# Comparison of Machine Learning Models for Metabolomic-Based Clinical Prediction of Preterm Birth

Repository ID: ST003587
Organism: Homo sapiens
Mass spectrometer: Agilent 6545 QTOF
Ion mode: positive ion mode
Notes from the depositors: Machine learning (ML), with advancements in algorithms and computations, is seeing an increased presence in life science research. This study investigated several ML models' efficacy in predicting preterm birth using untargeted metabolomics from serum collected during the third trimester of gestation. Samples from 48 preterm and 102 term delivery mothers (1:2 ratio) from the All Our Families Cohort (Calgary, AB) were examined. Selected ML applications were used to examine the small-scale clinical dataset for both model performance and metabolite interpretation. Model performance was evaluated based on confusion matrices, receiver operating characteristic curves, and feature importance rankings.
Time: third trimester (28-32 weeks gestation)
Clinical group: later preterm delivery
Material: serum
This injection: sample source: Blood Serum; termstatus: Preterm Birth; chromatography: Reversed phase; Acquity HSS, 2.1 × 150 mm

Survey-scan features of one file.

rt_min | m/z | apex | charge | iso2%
4.68 | 534.311 | 2.0e4 | 1 | 3
4.68 | 561.249 | 1.3e4 | 1 | 3
4.68 | 377.214 | 7.3e3 | 1 | 5
4.70 | 721.426 | 8.4e4 | 1 | 5
4.70 | 257.136 | 1.6e4 | 1 | -
4.70 | 269.100 | 1.1e4 | 1 | -
4.71 | 267.120 | 2.1e4 | 1 | -
4.72 | 313.155 | 7.5e5 | 1 | 1
4.72 | 120.081 | 2.5e4 | - | -
4.72 | 335.136 | 8.1e3 | 1 | -
4.72 | 569.315 | 5.8e5 | 1 | 4
4.72 | 564.359 | 1.3e5 | 1 | 3
4.72 | 296.152 | 6.0e3 | 2 | -
4.73 | 547.331 | 9.1e3 | 1 | 5
4.73 | 256.191 | 5.8e3 | 1 | -
4.74 | 303.178 | 6.9e3 | 1 | -
4.75 | 624.372 | 7.8e3 | - | -
4.76 | 553.246 | 1.3e4 | 1 | 4
4.76 | 832.494 | 5.5e4 | 1 | 6
4.78 | 251.175 | 1.5e4 | 1 | -
4.78 | 735.439 | 7.4e3 | 1 | 9
4.79 | 126.091 | 1.4e4 | - | -
4.80 | 583.294 | 9.2e4 | 1 | 3
4.80 | 253.105 | 2.3e4 | 1 | -
4.80 | 578.337 | 1.2e4 | 1 | 14
4.80 | 605.274 | 5.3e3 | 1 | -
4.81 | 139.076 | 2.3e4 | 1 | -
4.81 | 269.136 | 6.0e3 | 1 | -
4.82 | 446.295 | 1.1e4 | 1 | 3
4.82 | 451.251 | 3.8e4 | 1 | 2
4.83 | 318.165 | 9.5e4 | 2 | -
4.83 | 307.174 | 7.3e3 | 2 | -
4.84 | 613.341 | 3.2e5 | 1 | 4
4.84 | 608.385 | 8.0e4 | 1 | 3
4.85 | 297.181 | 7.3e3 | 1 | -
4.85 | 241.104 | 8.5e3 | 1 | -
4.86 | 943.561 | 2.6e4 | 1 | 9
4.87 | 116.107 | 6.0e4 | 1 | -
4.87 | 225.074 | 1.9e4 | 1 | -
4.88 | 597.272 | 6.6e3 | 1 | 5
4.91 | 627.320 | 4.1e4 | 1 | -
4.91 | 325.155 | 1.0e4 | 2 | -
4.91 | 239.126 | 3.0e4 | 1 | 2
4.91 | 622.363 | 6.4e3 | 1 | -
4.93 | 347.204 | 1.1e4 | 1 | -
4.93 | 657.367 | 1.4e5 | 1 | 3
4.93 | 340.179 | 1.0e5 | 2 | -
4.93 | 652.411 | 3.2e4 | 1 | 3
4.93 | 337.700 | 2.4e4 | 2 | -
4.93 | 329.187 | 1.5e4 | 2 | -
4.96 | 495.277 | 1.5e4 | 1 | 3
4.96 | 191.068 | 1.4e4 | 1 | -
4.96 | 279.181 | 1.1e4 | 1 | -
4.96 | 140.095 | 6.2e3 | - | -
4.98 | 213.146 | 9.8e3 | 1 | -
5.01 | 347.167 | 1.3e4 | 2 | -
5.01 | 671.345 | 9.7e3 | 1 | -
5.03 | 362.191 | 6.7e4 | 2 | -
5.03 | 701.393 | 5.5e4 | 1 | 4
5.03 | 359.713 | 2.2e4 | 2 | -
5.03 | 351.200 | 1.0e4 | 2 | -
5.03 | 696.437 | 9.4e3 | 1 | 6
5.04 | 111.081 | 7.0e3 | 1 | -
5.05 | 193.084 | 4.3e4 | 1 | -
5.05 | 235.094 | 9.1e3 | 1 | -
5.05 | 205.084 | 2.2e4 | 1 | -
5.05 | 255.120 | 1.9e4 | 1 | -
5.08 | 271.151 | 2.5e4 | 1 | -
5.08 | 391.229 | 9.6e3 | 1 | -
5.08 | 221.115 | 7.3e3 | 1 | -
5.08 | 241.104 | 1.5e4 | 1 | -
5.10 | 128.107 | 2.6e4 | 1 | -
5.10 | 251.185 | 8.0e3 | 1 | -
5.11 | 273.168 | 3.8e5 | 1 | 1
5.11 | 369.180 | 7.3e3 | 2 | -
5.11 | 745.418 | 1.8e4 | 1 | 5
5.12 | 384.204 | 3.6e4 | 2 | -
5.12 | 381.726 | 1.4e4 | 2 | -
5.12 | 373.213 | 5.3e3 | 2 | -
5.13 | 207.063 | 1.2e4 | 1 | -
5.19 | 406.217 | 1.7e4 | 2 | -
5.19 | 403.739 | 8.0e3 | 2 | -
5.19 | 789.444 | 5.4e3 | 1 | 8
5.20 | 142.123 | 3.9e4 | 1 | -
5.21 | 188.084 | 1.4e4 | - | -
5.22 | 271.115 | 2.8e4 | 1 | 1
5.23 | 207.099 | 6.5e3 | 1 | -
5.23 | 435.255 | 6.4e3 | 1 | -
5.23 | 251.126 | 2.1e4 | 1 | -
5.24 | 239.089 | 1.6e4 | 1 | -
5.25 | 229.142 | 2.8e5 | 1 | 1
5.27 | 130.122 | 9.0e3 | 1 | -
5.28 | 428.230 | 7.8e3 | 2 | -
5.30 | 271.152 | 8.0e4 | 1 | -
5.32 | 261.110 | 1.4e4 | 1 | -
5.37 | 361.219 | 7.3e3 | - | -
5.37 | 227.125 | 5.7e3 | 1 | -
5.39 | 111.081 | 2.5e4 | - | -
5.39 | 218.211 | 7.0e3 | 1 | -
5.40 | 215.065 | 6.3e3 | 1 | -
